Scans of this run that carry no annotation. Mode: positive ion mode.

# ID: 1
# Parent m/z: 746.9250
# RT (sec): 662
#mass	Rel. Int. %
226.9527	15
243.9522	14
400.2110	9
494.5630	10
495.5640	13
535.0386	9
547.3277	9
630.4952	10
693.3475	11
709.3052	10
709.3809	100
710.3831	35
711.3818	26
744.8352	12

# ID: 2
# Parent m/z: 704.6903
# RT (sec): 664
#mass	Rel. Int. %
158.9646	14
226.9509	93
362.9269	40
378.2904	13
430.9143	100
430.9686	14
494.5631	12
498.8883	17
504.4352	14
566.8946	13
590.4971	14
602.5118	28
669.9633	14
686.5931	16

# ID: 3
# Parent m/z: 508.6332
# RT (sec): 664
#mass	Rel. Int. %
130.1158	37
226.9476	100
243.1503	34
254.2798	32
270.3094	34
326.3401	36
371.1566	44
373.2044	35
430.9172	37
439.1450	60
494.4441	37
505.4206	36
506.5224	50
506.5658	42

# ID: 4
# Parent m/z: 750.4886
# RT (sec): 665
#mass	Rel. Int. %
226.9503	7
494.5676	3
669.4614	2
695.3361	4
709.3786	100
710.3807	41
711.3801	50
712.3813	17
713.3851	5
746.5642	2
746.6753	2
746.8454	5
747.8458	2
750.4801	3

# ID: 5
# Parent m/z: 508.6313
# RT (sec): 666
#mass	Rel. Int. %
210.9873	32
214.2163	30
226.9527	44
233.1471	31
256.2953	34
257.2997	34
265.2530	33
282.3180	31
291.0364	36
312.3284	34
373.1613	32
439.1567	30
506.3365	31
506.5673	100

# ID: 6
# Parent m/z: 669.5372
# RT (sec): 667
#mass	Rel. Int. %
173.1563	51
226.9505	70
227.9650	24
243.1726	22
283.2589	25
362.9281	100
407.2992	22
430.9137	82
494.5659	27
498.8994	34
521.5837	25
667.1371	26
667.4826	46
667.9830	22

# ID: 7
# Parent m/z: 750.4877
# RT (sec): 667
#mass	Rel. Int. %
158.9676	3
226.9506	5
494.5630	6
495.5742	4
693.3475	6
695.3452	4
697.3500	4
709.3794	100
709.5102	5
710.3849	54
711.3793	60
712.3835	27
713.3798	9
746.8462	4

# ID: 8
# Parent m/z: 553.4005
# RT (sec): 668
#mass	Rel. Int. %
216.9217	4
226.9517	3
441.2123	7
497.2787	100
498.2803	35
499.2807	5
508.5410	5
509.5491	4
534.5204	3
550.5382	4
550.6264	9
551.3583	3
551.4975	6
551.6238	4

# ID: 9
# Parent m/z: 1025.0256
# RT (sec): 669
#mass	Rel. Int. %
201.0132	4
226.9513	11
242.9231	4
327.3226	4
362.9196	9
439.5059	5
493.3438	5
494.5649	100
495.5680	37
498.9005	5
566.8831	4
634.8754	5
912.8098	4
1021.8489	4

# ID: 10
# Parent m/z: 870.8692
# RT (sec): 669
#mass	Rel. Int. %
158.9666	53
226.9516	100
234.0385	12
328.2016	11
329.2369	13
362.9303	19
430.9099	23
480.5540	12
498.8966	15
566.8841	25
634.9035	11
702.8680	15
736.6195	11
830.2932	11

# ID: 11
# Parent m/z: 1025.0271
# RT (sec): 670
#mass	Rel. Int. %
226.9515	19
271.9743	6
294.9423	8
420.8866	6
446.8739	6
472.6875	7
494.5627	100
495.5672	25
496.5679	8
566.9028	6
594.2885	6
616.2365	7
631.9591	7
772.7088	6

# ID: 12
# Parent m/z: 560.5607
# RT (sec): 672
#mass	Rel. Int. %
200.9486	15
226.9492	8
226.9702	8
264.1338	8
274.2698	7
307.1538	9
354.8932	11
506.5798	8
515.4705	8
516.5161	13
537.3422	10
544.4741	13
557.4450	9
558.5578	100

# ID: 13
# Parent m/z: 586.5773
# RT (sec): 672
#mass	Rel. Int. %
103.0374	9
158.9653	9
197.9475	9
216.9192	12
282.2587	9
312.0024	10
337.2024	10
338.3762	9
355.3770	9
515.7657	9
543.4152	10
584.3799	9
584.4662	100
584.8784	9

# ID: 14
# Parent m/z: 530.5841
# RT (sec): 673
#mass	Rel. Int. %
158.9642	42
165.0171	20
226.9499	100
227.9451	22
240.2676	32
242.2796	23
244.1538	25
252.8892	21
324.9941	21
341.3836	24
430.3935	21
430.9109	32
451.7789	20
469.7908	21

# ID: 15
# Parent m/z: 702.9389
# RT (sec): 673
#mass	Rel. Int. %
120.0943	13
158.9622	29
226.9502	100
294.9400	15
362.9297	45
363.9433	11
430.9104	100
431.9074	11
432.9170	23
494.5547	14
498.9021	15
518.4489	16
566.8893	27
602.5056	12

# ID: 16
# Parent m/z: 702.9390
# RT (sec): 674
#mass	Rel. Int. %
158.9640	46
226.9512	100
230.9446	10
362.9266	27
378.2971	12
430.9137	86
431.9178	14
494.5630	14
498.9076	18
566.8899	12
603.5164	10
634.9147	10
669.9661	17
670.4849	11

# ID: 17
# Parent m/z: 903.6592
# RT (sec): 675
#mass	Rel. Int. %
226.9494	100
362.9267	70
430.9170	32
498.9019	31
504.2453	34
521.2515	31
538.2547	39
565.2426	29
566.8890	56
625.2604	61
626.2766	37
634.8790	37
702.8628	40
770.8458	40

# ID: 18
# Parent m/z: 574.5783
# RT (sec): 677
#mass	Rel. Int. %
226.9508	16
242.9211	8
306.8953	13
366.3448	8
371.1558	10
388.8326	11
439.1555	8
463.9380	9
506.0551	8
530.5285	18
531.5277	10
541.3477	8
571.8666	9
572.4651	100

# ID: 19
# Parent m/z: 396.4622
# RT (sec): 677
#mass	Rel. Int. %
87.1188	48
111.0144	60
158.9624	100
190.9858	52
212.0380	55
226.9480	90
282.3150	43
298.1228	58
329.2373	46
329.2766	45
331.0191	48
334.0815	47
394.2177	49
394.3459	58

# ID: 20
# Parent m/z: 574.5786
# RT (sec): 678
#mass	Rel. Int. %
129.0496	9
158.9671	8
226.9538	12
259.0176	8
263.1456	11
371.1645	10
409.1252	7
430.9172	9
507.7994	10
530.5228	25
531.5249	12
541.9421	8
572.3633	9
572.4655	100

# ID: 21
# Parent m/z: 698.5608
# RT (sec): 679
#mass	Rel. Int. %
146.1182	9
158.9626	23
198.9962	9
226.9506	100
294.9456	9
362.9276	17
427.8846	10
430.9136	25
493.1376	9
562.5128	36
563.5181	13
566.8900	28
631.3708	9
633.3923	9

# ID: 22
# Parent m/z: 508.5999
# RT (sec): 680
#mass	Rel. Int. %
102.0885	41
143.0868	52
226.9497	62
256.2641	100
284.2942	65
306.8976	61
313.1815	50
315.3472	47
346.7473	43
388.8615	42
469.3279	52
505.7839	56
505.8332	53
506.5630	98

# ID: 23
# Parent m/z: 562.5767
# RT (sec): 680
#mass	Rel. Int. %
158.9353	20
158.9637	39
184.8849	25
226.9503	100
262.2507	18
330.8466	20
362.9252	73
376.3262	21
430.9138	36
497.3906	46
532.3185	20
559.3751	38
559.5518	26
560.5024	67

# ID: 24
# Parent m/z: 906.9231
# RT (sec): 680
#mass	Rel. Int. %
158.9643	21
226.9518	100
362.9289	31
402.3740	35
508.5460	22
509.5444	15
537.2487	19
565.2492	15
625.2692	16
634.8740	21
702.8570	15
903.5731	38
904.5710	15
904.6915	15

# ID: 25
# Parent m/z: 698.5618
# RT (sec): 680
#mass	Rel. Int. %
218.0610	12
226.8777	13
226.9510	100
362.9238	20
430.9150	60
465.2305	13
498.8990	15
562.5165	32
563.5281	21
566.8851	55
634.8805	15
673.0897	12
695.5724	15
696.6218	14

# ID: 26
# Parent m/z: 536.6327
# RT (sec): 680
#mass	Rel. Int. %
235.1363	21
271.1620	31
278.2820	21
284.2958	90
355.0701	26
388.3281	21
441.2962	22
494.5241	30
504.6167	24
520.4996	38
522.5198	100
533.3978	24
533.5408	27
533.8298	40

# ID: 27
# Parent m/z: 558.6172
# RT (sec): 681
#mass	Rel. Int. %
226.9496	100
286.7530	57
352.8092	59
354.9014	85
358.9612	64
381.2947	57
405.2228	59
425.1480	61
429.2687	62
511.3929	59
516.5352	69
518.5227	58
519.0344	73
556.3448	74

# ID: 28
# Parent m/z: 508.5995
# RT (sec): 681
#mass	Rel. Int. %
150.8089	13
190.9062	15
214.2226	14
256.2623	100
284.2972	32
285.2985	32
316.7931	13
371.1572	34
372.1583	14
439.1429	22
474.3199	14
475.3127	14
505.3358	17
506.5600	17

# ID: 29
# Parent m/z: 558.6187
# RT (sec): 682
#mass	Rel. Int. %
165.0862	59
216.9177	84
226.9563	86
228.8624	62
264.9523	53
266.2721	58
366.1280	62
421.2215	55
493.4192	53
516.4976	70
529.6577	51
555.3574	100
555.8412	59
556.3654	53

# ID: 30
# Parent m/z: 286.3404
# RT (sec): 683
#mass	Rel. Int. %
135.0551	55
158.0979	59
165.1064	58
165.1243	50
175.0356	69
217.1161	57
244.8909	53
246.1785	65
267.0676	69
267.1554	66
276.7063	53
284.2503	50
284.2913	100
284.3318	89

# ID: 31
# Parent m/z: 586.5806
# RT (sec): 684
#mass	Rel. Int. %
135.0413	39
175.9504	45
226.9486	76
243.9454	47
294.9345	61
313.1731	43
379.9136	43
430.9238	59
448.9266	44
519.9891	45
527.8223	40
556.8354	40
583.3970	100
583.9050	41

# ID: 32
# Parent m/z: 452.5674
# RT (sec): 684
#mass	Rel. Int. %
177.0844	80
226.9514	56
228.2725	55
252.8699	49
310.8500	52
383.0006	57
385.1742	53
387.2802	64
410.3721	55
413.2146	60
433.3412	52
449.0590	76
450.2868	52
450.3657	100

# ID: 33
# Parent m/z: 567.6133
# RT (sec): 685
#mass	Rel. Int. %
158.9630	39
226.9507	100
262.2524	24
263.2518	23
284.2929	49
294.9383	16
362.9243	56
430.9134	81
498.9034	15
530.5267	26
546.5235	37
547.5238	33
548.5360	30
565.5331	15

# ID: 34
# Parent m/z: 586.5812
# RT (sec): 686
#mass	Rel. Int. %
227.0055	100
281.1959	68
361.0309	66
385.2639	95
429.3233	71
483.3587	68
521.5883	82
554.5233	77
558.4854	72
582.5295	83
583.5378	91
584.0242	74
584.6194	68
585.0104	68

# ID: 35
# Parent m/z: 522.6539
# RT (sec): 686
#mass	Rel. Int. %
135.0918	15
145.0214	18
184.9330	30
321.9356	14
330.9199	14
385.2717	24
389.9416	14
431.0174	16
441.8070	21
453.3801	15
519.6883	14
520.4437	33
520.7015	100
520.9523	15

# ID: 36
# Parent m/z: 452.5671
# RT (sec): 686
#mass	Rel. Int. %
187.0803	75
191.0255	65
227.0067	100
229.0187	77
235.1819	57
252.9331	71
316.2623	66
319.2348	58
340.7733	62
383.2900	65
418.9143	60
449.9503	85
450.3640	60
450.9569	71

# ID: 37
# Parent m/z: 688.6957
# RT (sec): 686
#mass	Rel. Int. %
159.0016	42
173.1912	40
207.1930	31
214.2053	45
216.9759	31
243.2320	51
284.9893	27
330.3157	30
363.0063	30
377.3448	27
685.5995	100
685.7531	25
686.5901	47
686.7725	34

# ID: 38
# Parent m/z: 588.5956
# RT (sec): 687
#mass	Rel. Int. %
159.0443	2
247.1206	2
321.0234	4
586.7933	100
586.9023	2

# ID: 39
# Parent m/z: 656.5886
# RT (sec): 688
#mass	Rel. Int. %
135.0660	7
227.0576	8
275.0326	6
295.0794	7
363.0990	10
389.0388	7
518.1315	7
523.1130	8
586.7912	50
587.8000	21
588.8099	100
589.8128	40
590.8232	17
614.7312	6

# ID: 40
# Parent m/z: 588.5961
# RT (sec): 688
#mass	Rel. Int. %
227.0019	2
320.9403	2
586.6561	100

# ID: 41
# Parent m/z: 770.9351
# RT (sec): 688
#mass	Rel. Int. %
159.0014	24
227.0053	100
228.0060	11
235.1874	10
345.2526	12
363.0113	22
417.1012	15
431.0206	25
431.0793	11
499.0229	25
567.0230	11
635.0276	30
703.0325	12
710.5510	11

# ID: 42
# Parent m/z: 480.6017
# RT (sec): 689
#mass	Rel. Int. %
315.1040	80
351.2350	87
352.8778	84
413.3629	89
454.3910	100
478.5341	80
478.6556	96

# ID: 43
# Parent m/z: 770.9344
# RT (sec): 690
#mass	Rel. Int. %
158.9629	38
226.9501	100
301.1755	12
361.9721	13
362.9274	25
364.9296	14
381.2444	11
430.9167	39
455.2976	12
498.9024	54
566.8904	32
568.8846	11
634.8804	16
702.8563	18

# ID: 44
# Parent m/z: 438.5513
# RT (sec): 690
#mass	Rel. Int. %
125.1311	26
185.8819	33
214.2548	54
226.9498	32
301.1928	63
371.1654	100
401.0084	29
422.4318	29
436.1935	25
437.0499	31

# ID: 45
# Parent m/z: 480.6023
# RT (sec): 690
#mass	Rel. Int. %
174.9497	76
175.9591	100
195.9960	76
226.9518	88
228.2602	85
256.2966	69
343.1371	76
364.1483	76
372.9758	69
373.7332	91
422.3303	97
427.4693	69
477.4596	85
478.5062	100

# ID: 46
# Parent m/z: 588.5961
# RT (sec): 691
#mass	Rel. Int. %
208.1308	3
226.9514	3
369.8270	3
375.2226	3
421.7818	3
510.5557	3
514.7679	3
552.9656	3
584.8669	3
585.2510	4
585.5378	3
585.8701	3
586.3662	4
586.5173	100

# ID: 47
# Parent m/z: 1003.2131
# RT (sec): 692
#mass	Rel. Int. %
158.9662	11
226.9512	37
352.8969	8
362.9264	13
430.9147	6
494.5166	6
494.5669	100
495.5647	43
496.5698	8
634.8923	7
838.8321	8
838.8782	6
890.9186	6
999.7298	6

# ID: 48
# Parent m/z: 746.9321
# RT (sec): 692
#mass	Rel. Int. %
158.9653	6
216.9427	5
305.1695	5
419.2154	5
494.5687	6
540.8940	4
610.9277	6
693.3517	14
705.5026	5
709.3812	100
709.4589	5
710.3824	44
711.3770	19
744.8327	5

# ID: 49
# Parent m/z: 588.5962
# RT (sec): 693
#mass	Rel. Int. %
226.9529	8
241.1451	4
243.9371	6
281.9116	5
284.2953	5
320.8629	5
321.8713	4
418.7516	6
429.6934	5
453.8816	5
455.3611	6
528.2314	5
556.8846	5
586.5182	100

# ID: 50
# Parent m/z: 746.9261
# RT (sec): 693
#mass	Rel. Int. %
200.9518	8
226.9571	7
457.3844	6
494.5811	8
495.5734	7
540.8126	6
579.3556	8
693.3453	10
694.3717	10
709.3823	100
710.3865	43
711.3817	35
744.6432	8
744.8326	6

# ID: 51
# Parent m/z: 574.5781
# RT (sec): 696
#mass	Rel. Int. %
200.9527	60
226.9509	86
306.8987	54
356.8294	54
371.1490	73
372.9756	51
421.3642	50
423.4047	53
530.5292	71
531.5373	100
540.3574	66
560.5417	55
572.5380	100
572.6276	58

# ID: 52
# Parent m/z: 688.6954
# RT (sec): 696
#mass	Rel. Int. %
158.9649	10
173.1509	10
200.1367	11
205.0018	11
216.9188	18
226.9481	23
352.8416	9
362.9253	10
460.3065	9
586.5094	9
588.5302	10
685.4293	30
686.4389	20
686.6036	100

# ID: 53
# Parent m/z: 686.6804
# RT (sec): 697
#mass	Rel. Int. %
158.9746	39
186.1338	37
214.1529	39
226.9517	100
231.1969	41
324.9874	35
356.0712	40
443.2722	35
482.9129	39
492.2579	34
494.5619	60
683.5562	41
684.2115	59
684.4438	47

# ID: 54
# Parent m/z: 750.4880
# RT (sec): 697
#mass	Rel. Int. %
187.1151	8
226.9504	20
362.9364	11
447.8929	9
490.3883	11
494.5706	12
693.3505	7
694.3497	8
709.3799	100
710.3827	61
711.3823	68
712.3839	24
746.8428	9
747.8501	19

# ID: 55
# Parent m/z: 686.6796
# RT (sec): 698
#mass	Rel. Int. %
175.1309	53
226.9525	86
231.1922	50
242.9276	48
362.9284	94
379.9081	70
406.9525	50
430.9107	92
502.6910	48
598.4805	49
618.9722	49
650.4219	53
668.5908	100
683.4246	97

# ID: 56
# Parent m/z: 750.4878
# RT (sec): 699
#mass	Rel. Int. %
158.9636	9
226.9486	12
430.9135	7
494.5689	7
653.3216	7
686.6045	8
687.6091	7
709.3799	100
710.3837	31
711.3791	29
712.3834	23
713.3911	7
746.8390	21
748.8500	6

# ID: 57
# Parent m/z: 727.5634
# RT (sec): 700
#mass	Rel. Int. %
110.0542	12
231.9307	12
242.9242	15
252.8731	13
301.0604	12
341.1557	12
388.8460	15
395.3531	13
661.7998	15
683.4407	12
685.4368	100
686.4412	29
687.4430	14
723.4537	13

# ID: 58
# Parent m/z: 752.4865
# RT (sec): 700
#mass	Rel. Int. %
226.9520	14
243.9487	14
466.8310	11
470.2838	17
686.6109	12
687.6299	14
688.6052	13
693.3538	14
709.3793	90
710.3831	45
711.3802	100
712.3801	28
749.5137	35
750.5142	19

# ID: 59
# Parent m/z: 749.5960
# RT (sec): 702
#mass	Rel. Int. %
158.9644	18
226.9509	41
430.9167	12
635.8983	12
686.6031	30
695.3652	12
705.4939	11
709.3804	100
710.3816	52
711.3771	49
712.3875	16
713.3804	14
746.8475	48
747.8516	21

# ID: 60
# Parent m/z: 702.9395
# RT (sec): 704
#mass	Rel. Int. %
158.9626	63
226.9510	100
227.9541	14
362.9272	50
430.9157	72
431.9242	21
494.5657	12
495.5544	16
498.9123	25
566.8931	18
599.4193	12
669.4756	18
699.5006	17
699.9985	13

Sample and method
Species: Cyanobacteria
Instrument: maXis
Preparation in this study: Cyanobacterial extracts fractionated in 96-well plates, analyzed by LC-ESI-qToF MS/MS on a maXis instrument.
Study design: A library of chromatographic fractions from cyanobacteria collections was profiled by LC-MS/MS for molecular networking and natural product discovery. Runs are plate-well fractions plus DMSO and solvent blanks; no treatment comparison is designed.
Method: LC-ESI-qToF MS/MS, maXis
Title: Cyanobacteria
